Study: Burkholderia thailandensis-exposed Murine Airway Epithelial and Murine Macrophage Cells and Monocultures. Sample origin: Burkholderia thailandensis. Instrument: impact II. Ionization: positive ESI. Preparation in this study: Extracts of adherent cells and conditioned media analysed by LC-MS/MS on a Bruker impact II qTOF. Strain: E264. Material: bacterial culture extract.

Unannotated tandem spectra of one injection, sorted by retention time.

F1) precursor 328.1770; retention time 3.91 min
++++, >50% at m/z 328.1771.
+++, 15-50% at m/z 70.0652.
++, 4-15% at m/z 248.1390; 208.1444; 189.1129; 128.1070; 86.0969; 82.0528.

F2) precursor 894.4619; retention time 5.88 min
++++, >50% at m/z 894.4626.
+, <4% at m/z 885.9550; 872.4473; 579.3223; 466.2401.

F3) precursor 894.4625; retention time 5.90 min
++++, >50% at m/z 894.4625.
+, <4% at m/z 886.4540; 872.9515; 579.3261; 466.2402.

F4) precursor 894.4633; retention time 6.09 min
++++, >50% at m/z 894.4639.
++, 4-15% at m/z 872.4524.
+, <4% at m/z 885.9572; 678.3936; 579.3248; 466.2399.

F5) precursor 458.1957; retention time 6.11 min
++++, >50% at m/z 229.1547.
+++, 15-50% at m/z 70.0652.
++, 4-15% at m/z 197.1290; 116.0711.

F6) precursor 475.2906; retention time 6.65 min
++++, >50% at m/z 475.2902; 235.1187.
+++, 15-50% at m/z 110.0713.
++, 4-15% at m/z 166.0612.

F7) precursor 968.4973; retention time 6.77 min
++++, >50% at m/z 968.4993.
+, <4% at m/z 959.4906; 945.9864; 613.3112.

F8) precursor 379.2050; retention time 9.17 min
++++, >50% at m/z 379.2044.
++, 4-15% at m/z 303.1870; 272.0533; 267.0796.

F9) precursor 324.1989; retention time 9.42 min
++++, >50% at m/z 324.1992.
+++, 15-50% at m/z 306.1884; 194.0635.
++, 4-15% at m/z 238.0908; 213.0809; 180.0479.

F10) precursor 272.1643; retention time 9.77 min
++++, >50% at m/z 272.1642.
++, 4-15% at m/z 198.0906; 184.0749; 173.0833.

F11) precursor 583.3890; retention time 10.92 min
++++, >50% at m/z 300.1956; 284.2008.
+++, 15-50% at m/z 285.2040.
++, 4-15% at m/z 301.1990.

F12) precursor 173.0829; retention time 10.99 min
++++, >50% at m/z 173.0833; 144.0807.
+++, 15-50% at m/z 130.0647.
++, 4-15% at m/z 118.0655.

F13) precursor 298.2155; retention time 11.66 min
++++, >50% at m/z 298.2169.
+++, 15-50% at m/z 212.1083; 198.0920; 186.0911; 184.0760; 172.0756; 159.0676; 144.0811.
++, 4-15% at m/z 130.0655.

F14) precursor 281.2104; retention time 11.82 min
++++, >50% at m/z 173.0840.
+++, 15-50% at m/z 198.0914; 184.0764.
++, 4-15% at m/z 144.0814.

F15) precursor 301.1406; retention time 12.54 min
++++, >50% at m/z 301.1418.
++, 4-15% at m/z 173.0845.
+, <4% at m/z 245.0776; 212.1080; 189.0787; 176.0704; 144.0818.

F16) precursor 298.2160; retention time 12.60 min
++++, >50% at m/z 298.2185; 173.0842.
+++, 15-50% at m/z 186.0914.

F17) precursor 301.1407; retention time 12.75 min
++++, >50% at m/z 301.1417.
++, 4-15% at m/z 198.0911; 173.0840.
+, <4% at m/z 118.0649.

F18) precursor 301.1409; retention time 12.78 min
++++, >50% at m/z 301.1422.
++, 4-15% at m/z 198.0902; 184.0769; 173.0837.

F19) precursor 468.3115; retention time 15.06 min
++++, >50% at m/z 300.1968.
+++, 15-50% at m/z 468.3118.
++, 4-15% at m/z 228.1033; 200.0710; 186.0920; 176.0709; 173.0836.

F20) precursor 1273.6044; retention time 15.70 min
++++, >50% at m/z 1273.6060; 637.3073.
+++, 15-50% at m/z 581.2451.

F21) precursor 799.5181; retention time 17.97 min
++++, >50% at m/z 799.5198.
+++, 15-50% at m/z 507.4047; 315.1061.
++, 4-15% at m/z 281.2101.
+, <4% at m/z 85.0287.

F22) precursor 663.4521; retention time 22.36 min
++++, >50% at m/z 663.4553; 495.2669; 439.2051.
+++, 15-50% at m/z 607.3931; 383.1421.
+, <4% at m/z 327.0804.

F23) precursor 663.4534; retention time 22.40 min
++++, >50% at m/z 663.4545; 495.2673; 439.2051.
+++, 15-50% at m/z 607.3923; 383.1420.
++, 4-15% at m/z 551.3291.
